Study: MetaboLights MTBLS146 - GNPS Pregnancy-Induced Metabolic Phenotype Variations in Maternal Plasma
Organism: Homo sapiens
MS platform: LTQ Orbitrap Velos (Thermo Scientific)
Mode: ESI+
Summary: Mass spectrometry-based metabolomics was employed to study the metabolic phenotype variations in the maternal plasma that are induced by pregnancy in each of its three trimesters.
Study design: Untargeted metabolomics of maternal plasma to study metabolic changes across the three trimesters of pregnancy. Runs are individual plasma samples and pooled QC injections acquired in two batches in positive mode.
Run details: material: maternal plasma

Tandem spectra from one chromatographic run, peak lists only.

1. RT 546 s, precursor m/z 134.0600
79.059 / 15, 88.018 / 149, 89.047 / 128, 90.075 / 137, 91.094 / 46, 92.105 / 10, 93.048 / 54, 102.016 / 181, 103.055 / 28, 105.071 / 164, 106.079 / 186, 107.058 / 999, 116.089 / 86, 117.040 / 176, 119.065 / 23, 125.063 / 57

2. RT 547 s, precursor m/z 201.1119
101.078 / 52, 111.066 / 290, 129.065 / 914, 145.136 / 16, 147.062 / 70, 153.104 / 19, 155.052 / 34, 156.085 / 11, 157.096 / 39, 158.060 / 14, 159.095 / 23, 165.106 / 21, 169.020 / 75, 171.005 / 28, 172.068 / 10, 173.063 / 51, 183.084 / 999, 184.220 / 13, 186.077 / 40, 187.014 / 11

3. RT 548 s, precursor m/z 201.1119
101.134 / 41, 111.078 / 301, 119.091 / 10, 129.034 / 849, 145.118 / 19, 147.021 / 70, 155.030 / 42, 156.092 / 13, 156.999 / 47, 159.161 / 20, 160.113 / 13, 165.079 / 25, 169.033 / 62, 171.083 / 28, 172.026 / 19, 173.090 / 59, 183.093 / 999, 184.049 / 15, 186.106 / 34

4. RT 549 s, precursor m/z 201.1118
111.116 / 286, 129.086 / 921, 147.092 / 70, 155.129 / 36, 157.089 / 34, 158.139 / 11, 159.202 / 15, 165.173 / 23, 169.083 / 58, 171.152 / 31, 172.173 / 12, 183.133 / 999, 184.099 / 13, 186.094 / 43

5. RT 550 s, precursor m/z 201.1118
101.089 / 36, 111.065 / 254, 129.070 / 956, 145.147 / 15, 147.120 / 64, 153.145 / 21, 155.018 / 45, 156.118 / 12, 157.015 / 39, 158.129 / 11, 159.142 / 14, 165.120 / 30, 169.048 / 84, 170.970 / 31, 173.172 / 48, 183.097 / 999, 184.032 / 22, 186.099 / 44

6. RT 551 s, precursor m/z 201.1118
101.096 / 48, 111.073 / 286, 119.131 / 10, 129.037 / 888, 141.157 / 13, 145.176 / 22, 147.072 / 85, 153.184 / 16, 155.067 / 37, 157.032 / 35, 159.098 / 23, 165.060 / 37, 169.073 / 66, 171.093 / 38, 173.104 / 39, 183.093 / 999, 184.193 / 26, 186.113 / 33, 187.070 / 17

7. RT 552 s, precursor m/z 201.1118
101.093 / 43, 111.085 / 272, 129.091 / 899, 142.154 / 15, 145.152 / 15, 147.044 / 61, 153.076 / 19, 155.032 / 42, 156.131 / 12, 157.117 / 48, 159.128 / 18, 165.118 / 28, 169.039 / 74, 171.038 / 38, 172.090 / 14, 173.053 / 40, 183.094 / 999, 184.080 / 26, 186.131 / 50

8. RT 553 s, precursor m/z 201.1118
111.088 / 246, 129.052 / 799, 145.106 / 17, 147.087 / 59, 153.185 / 12, 155.133 / 55, 156.132 / 14, 157.089 / 40, 159.049 / 11, 165.138 / 22, 169.011 / 84, 171.012 / 20, 173.107 / 45, 183.105 / 999, 184.132 / 15, 186.086 / 39, 187.063 / 14

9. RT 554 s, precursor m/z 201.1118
101.095 / 41, 111.091 / 257, 129.027 / 810, 145.102 / 23, 147.142 / 56, 153.156 / 19, 155.097 / 39, 156.063 / 13, 157.090 / 30, 159.151 / 13, 160.104 / 15, 165.182 / 25, 169.054 / 67, 170.931 / 52, 171.843 / 11, 173.054 / 40, 183.065 / 999, 183.940 / 19, 186.104 / 35

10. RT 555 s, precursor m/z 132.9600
87.095 / 112, 88.071 / 46, 88.935 / 999, 90.045 / 55, 97.055 / 33, 101.007 / 433, 105.054 / 157, 115.155 / 45, 119.054 / 30

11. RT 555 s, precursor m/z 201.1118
101.082 / 37, 111.050 / 291, 129.071 / 896, 145.171 / 27, 147.042 / 63, 153.070 / 16, 155.073 / 44, 157.031 / 35, 159.099 / 18, 160.195 / 16, 165.102 / 19, 169.060 / 64, 171.097 / 34, 172.133 / 10, 173.125 / 37, 183.084 / 999, 183.996 / 15, 186.072 / 44, 187.089 / 12

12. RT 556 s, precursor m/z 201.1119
101.085 / 37, 111.061 / 278, 129.066 / 888, 145.090 / 16, 147.076 / 68, 153.116 / 21, 155.130 / 43, 156.995 / 42, 158.021 / 11, 159.209 / 13, 160.161 / 15, 165.164 / 30, 169.056 / 66, 171.141 / 38, 172.140 / 11, 173.052 / 35, 183.076 / 999, 184.027 / 12, 186.081 / 34, 187.051 / 12

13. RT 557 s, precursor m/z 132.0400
84.089 / 15, 86.966 / 86, 88.030 / 119, 88.976 / 999, 90.012 / 56, 100.074 / 103, 100.941 / 26, 102.101 / 14, 104.109 / 91, 105.118 / 68, 114.119 / 44

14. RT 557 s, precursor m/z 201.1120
101.097 / 51, 111.089 / 268, 119.125 / 12, 129.096 / 867, 142.179 / 18, 143.115 / 15, 145.172 / 50, 147.077 / 58, 153.130 / 18, 155.049 / 48, 157.070 / 32, 159.169 / 22, 160.190 / 17, 165.124 / 21, 169.041 / 65, 171.059 / 31, 173.077 / 49, 183.101 / 999, 185.115 / 10, 186.163 / 32, 201.110 / 15

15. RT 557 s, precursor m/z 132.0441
86.077 / 999, 86.927 / 53, 87.991 / 104, 89.009 / 733, 99.953 / 104, 102.049 / 20, 104.079 / 95, 105.113 / 33, 117.125 / 10

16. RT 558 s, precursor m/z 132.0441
75.083 / 19, 86.092 / 738, 87.002 / 97, 88.068 / 87, 88.976 / 999, 100.019 / 78, 101.088 / 19, 101.972 / 43, 104.078 / 169, 105.092 / 36, 114.001 / 44

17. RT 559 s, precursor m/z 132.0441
86.082 / 577, 86.985 / 64, 88.024 / 106, 88.967 / 999, 90.125 / 36, 99.975 / 42, 101.102 / 22, 103.922 / 72, 105.084 / 67, 114.123 / 36

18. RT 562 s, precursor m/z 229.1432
71.078 / 15, 111.098 / 58, 117.148 / 12, 129.104 / 345, 141.132 / 51, 147.084 / 420, 157.172 / 11, 173.187 / 15, 183.020 / 30, 185.080 / 24, 186.146 / 16, 187.153 / 26, 193.144 / 108, 197.007 / 73, 198.170 / 10, 199.064 / 25, 200.954 / 98, 211.164 / 999, 213.197 / 13, 214.212 / 12, 215.261 / 13

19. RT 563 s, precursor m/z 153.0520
57.077 / 15, 79.084 / 16, 83.039 / 30, 91.078 / 12, 97.081 / 59, 107.107 / 119, 121.044 / 999, 123.100 / 42, 125.063 / 430, 126.158 / 17, 133.130 / 11, 135.075 / 730, 136.043 / 42, 139.088 / 58

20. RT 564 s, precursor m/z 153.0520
79.108 / 15, 81.002 / 33, 83.079 / 44, 93.098 / 95, 95.133 / 49, 97.119 / 35, 107.101 / 139, 109.113 / 84, 111.091 / 167, 117.128 / 20, 119.053 / 15, 121.034 / 999, 123.099 / 30, 124.104 / 14, 125.062 / 426, 126.119 / 14, 135.037 / 840, 136.140 / 48, 139.066 / 110

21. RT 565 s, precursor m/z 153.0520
71.044 / 14, 83.091 / 55, 93.079 / 83, 107.097 / 137, 108.086 / 12, 109.119 / 88, 111.084 / 205, 119.049 / 11, 121.060 / 999, 123.087 / 22, 125.112 / 493, 135.089 / 748, 136.117 / 45, 137.941 / 11, 139.121 / 80

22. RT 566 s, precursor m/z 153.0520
112.148 / 23, 121.073 / 999, 122.080 / 15, 123.103 / 29, 125.132 / 504, 135.094 / 735, 136.140 / 42, 139.168 / 102

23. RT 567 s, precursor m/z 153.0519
57.084 / 13, 79.110 / 11, 95.123 / 47, 97.115 / 67, 109.098 / 95, 111.086 / 162, 121.060 / 999, 122.103 / 14, 123.112 / 21, 125.118 / 396, 135.064 / 774, 136.164 / 40, 139.132 / 63

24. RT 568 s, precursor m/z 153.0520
79.086 / 24, 93.104 / 144, 97.049 / 71, 107.126 / 157, 109.143 / 99, 110.124 / 55, 111.115 / 223, 121.058 / 999, 122.150 / 14, 123.152 / 39, 125.082 / 607, 135.075 / 803, 136.074 / 57, 136.938 / 13, 139.168 / 96

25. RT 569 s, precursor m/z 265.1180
131.148 / 25, 136.180 / 590, 147.159 / 999, 205.142 / 34, 206.144 / 14, 209.231 / 17, 219.188 / 903, 220.186 / 263, 221.192 / 170, 222.178 / 24, 223.107 / 170, 229.247 / 20, 233.167 / 39, 237.090 / 122, 249.212 / 50, 250.128 / 17

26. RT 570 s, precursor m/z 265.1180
136.109 / 53, 147.144 / 113, 219.133 / 96, 220.143 / 26, 221.096 / 24, 223.128 / 16, 237.071 / 13, 247.262 / 999

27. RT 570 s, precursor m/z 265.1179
130.152 / 999, 136.158 / 28, 147.146 / 59, 219.172 / 51, 220.168 / 12, 221.060 / 12, 247.293 / 540

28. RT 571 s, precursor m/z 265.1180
129.147 / 192, 130.086 / 999, 136.087 / 34, 147.090 / 79, 219.154 / 75, 220.150 / 14, 221.069 / 31, 223.046 / 17, 237.042 / 25, 247.225 / 683

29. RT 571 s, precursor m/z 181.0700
105.067 / 410, 106.058 / 999, 121.123 / 10, 135.031 / 53, 136.035 / 22, 138.121 / 10, 139.148 / 16, 149.013 / 55, 151.134 / 11, 152.125 / 23, 153.062 / 96, 163.090 / 548

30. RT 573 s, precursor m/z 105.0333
58.083 / 216, 61.048 / 16, 73.071 / 135, 77.077 / 999, 86.098 / 215, 87.080 / 164

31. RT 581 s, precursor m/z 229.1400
111.086 / 79, 129.056 / 350, 141.092 / 47, 147.067 / 411, 157.101 / 362, 158.166 / 35, 167.113 / 23, 181.121 / 144, 183.133 / 21, 185.039 / 999, 186.067 / 103, 187.174 / 27, 193.106 / 105, 197.063 / 62, 199.164 / 12, 201.136 / 36, 211.138 / 932, 212.186 / 12

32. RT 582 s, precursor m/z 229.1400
83.103 / 33, 129.114 / 303, 141.181 / 43, 147.060 / 314, 157.109 / 328, 158.070 / 40, 167.123 / 24, 181.103 / 69, 183.118 / 17, 185.048 / 999, 186.077 / 107, 187.090 / 23, 193.108 / 96, 197.040 / 30, 198.145 / 11, 201.151 / 32, 211.156 / 732, 212.129 / 12

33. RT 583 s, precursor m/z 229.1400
111.105 / 62, 129.105 / 313, 147.108 / 421, 157.125 / 361, 158.196 / 51, 167.161 / 29, 173.159 / 14, 181.120 / 38, 183.163 / 17, 185.098 / 999, 186.086 / 116, 187.114 / 25, 193.178 / 106, 197.155 / 41, 201.133 / 36, 202.070 / 11, 211.155 / 987, 212.147 / 12

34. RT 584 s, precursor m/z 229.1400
101.101 / 30, 111.101 / 73, 129.102 / 384, 141.131 / 53, 144.956 / 13, 147.053 / 460, 157.064 / 286, 158.055 / 30, 167.096 / 26, 173.100 / 15, 181.079 / 15, 183.117 / 18, 185.036 / 782, 186.070 / 95, 187.079 / 24, 193.073 / 118, 196.980 / 52, 199.086 / 11, 201.136 / 35, 211.104 / 999, 213.242 / 12, 214.267 / 16

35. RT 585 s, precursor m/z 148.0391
93.130 / 15, 100.134 / 52, 102.067 / 42, 105.057 / 25, 107.143 / 83, 115.046 / 28, 116.137 / 35, 116.985 / 162, 119.146 / 61, 120.145 / 48, 121.037 / 999, 130.117 / 133, 131.074 / 92, 132.956 / 10, 135.152 / 15

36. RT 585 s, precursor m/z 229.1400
71.068 / 10, 111.034 / 63, 129.079 / 366, 141.045 / 38, 147.059 / 456, 157.079 / 164, 158.092 / 15, 167.138 / 14, 169.212 / 10, 173.143 / 10, 181.142 / 10, 183.020 / 17, 184.218 / 15, 185.028 / 428, 186.111 / 65, 187.085 / 26, 193.073 / 123, 197.017 / 64, 199.082 / 24, 201.006 / 32, 202.066 / 10, 211.091 / 999, 212.012 / 14, 213.144 / 10, 214.196 / 11

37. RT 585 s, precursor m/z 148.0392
100.133 / 21, 104.101 / 12, 115.074 / 19, 117.002 / 115, 119.127 / 67, 121.095 / 999, 130.105 / 120, 133.124 / 10, 135.161 / 25

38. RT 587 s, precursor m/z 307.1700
119.155 / 61, 149.185 / 16, 151.110 / 33, 159.126 / 21, 163.198 / 29, 165.125 / 38, 177.175 / 26, 179.188 / 16, 185.238 / 30, 191.082 / 25, 193.182 / 21, 195.126 / 20, 199.224 / 17, 201.230 / 19, 207.200 / 19, 227.128 / 26, 229.230 / 18, 233.173 / 28, 237.226 / 36, 247.291 / 67, 248.239 / 116, 249.197 / 18, 257.211 / 65, 259.119 / 15, 261.206 / 47, 263.227 / 63, 265.294 / 25, 271.315 / 32, 275.107 / 999, 276.019 / 37, 277.162 / 30, 279.303 / 33, 289.271 / 201, 292.341 / 32, 293.174 / 26, 303.228 / 15

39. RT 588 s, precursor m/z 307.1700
151.131 / 41, 159.077 / 21, 165.205 / 51, 173.186 / 17, 177.191 / 26, 179.172 / 14, 185.197 / 22, 187.187 / 22, 193.012 / 16, 195.083 / 22, 199.085 / 29, 219.228 / 43, 223.068 / 15, 227.172 / 26, 237.139 / 49, 245.168 / 14, 247.241 / 102, 248.224 / 135, 249.131 / 44, 251.200 / 23, 257.309 / 81, 261.113 / 64, 262.298 / 15, 263.123 / 88, 264.148 / 17, 265.242 / 34, 271.332 / 35, 273.173 / 29, 275.074 / 999, 276.058 / 27, 277.284 / 49, 279.162 / 41, 289.261 / 272, 290.261 / 15, 293.190 / 27, 303.315 / 19

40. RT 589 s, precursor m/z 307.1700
149.123 / 20, 151.184 / 32, 161.193 / 22, 163.137 / 44, 165.079 / 52, 173.143 / 29, 177.156 / 47, 185.113 / 25, 191.111 / 17, 195.014 / 27, 223.081 / 24, 227.147 / 28, 229.254 / 20, 235.133 / 25, 237.243 / 39, 238.113 / 26, 243.164 / 20, 245.252 / 30, 247.237 / 102, 248.095 / 143, 249.177 / 29, 251.235 / 35, 257.245 / 68, 261.218 / 55, 263.113 / 152, 265.290 / 21, 271.319 / 31, 275.105 / 999, 275.903 / 40, 277.108 / 32, 279.237 / 22, 287.280 / 22, 288.297 / 21, 289.230 / 344, 292.210 / 26, 293.103 / 25
